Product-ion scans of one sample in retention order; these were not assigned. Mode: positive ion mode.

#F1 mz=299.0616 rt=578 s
69.9009:9 73.0476:12 91.0579:34 91.9912:9 160.0541:9 178.2267:9 190.9427:10 203.0212:10 268.9957:30 283.0294:15 285.0276:67 299.0616:100

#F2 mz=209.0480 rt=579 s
75.8940:26 125.0821:57 145.8673:30 209.0473:100

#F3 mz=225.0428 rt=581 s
58.0763:5 84.0446:5 197.1283:6 225.0422:100

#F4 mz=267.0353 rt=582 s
73.0475:57 87.0034:7 91.0578:100 224.7815:24 227.0208:10 229.0016:25 252.9836:23 265.0195:10 267.0318:16

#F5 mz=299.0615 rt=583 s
65.9158:9 73.0472:16 91.0576:37 140.1684:10 224.7768:28 268.9963:39 283.0311:18 285.0276:96 299.0615:100

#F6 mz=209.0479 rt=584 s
192.9819:23 209.0474:100

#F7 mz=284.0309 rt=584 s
73.0472:12 83.9127:10 91.0575:36 93.0541:15 130.0682:11 224.7720:23 225.8868:13 268.9766:15 269.9716:100 270.0005:48

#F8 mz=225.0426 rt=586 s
62.9350:4 70.0547:4 76.0113:4 86.0607:6 225.0422:100

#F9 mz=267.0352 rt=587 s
73.0473:53 91.0578:100 97.0011:8 149.9076:7 224.7699:9 224.7911:16 227.0213:13 229.0009:27 252.9836:19

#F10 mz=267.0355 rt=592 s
55.0625:8 73.0474:65 91.0578:100 224.7962:11 227.0236:9 229.0017:27 252.9843:15

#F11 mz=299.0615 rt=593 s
73.0471:11 91.0575:22 225.0411:22 243.8065:7 268.9957:19 269.0253:6 281.0494:9 283.0296:20 285.0274:61 299.0617:100

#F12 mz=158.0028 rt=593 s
57.0341:3 72.0814:10 78.9977:7 97.0079:35 106.9921:21 113.0599:6 116.0707:3 125.0026:100

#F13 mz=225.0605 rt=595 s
86.0606:78 97.9862:75 211.0101:100

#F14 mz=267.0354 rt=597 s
73.0474:59 77.0563:7 91.0578:100 124.0623:10 125.9406:7 220.1402:8 224.7712:12 224.7927:14 229.0007:25 252.9830:18 265.0206:11 267.0319:12

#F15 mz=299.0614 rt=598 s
73.0473:15 91.0576:22 183.7913:7 224.7884:16 227.0414:11 268.9976:39 283.0565:9 285.0275:86 299.0613:100

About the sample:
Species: Bacillus subtilis
MS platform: Q Exactive HF
Preparation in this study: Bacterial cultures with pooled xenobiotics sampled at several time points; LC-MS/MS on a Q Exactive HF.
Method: Q Exactive HF
Time: time point 6
Data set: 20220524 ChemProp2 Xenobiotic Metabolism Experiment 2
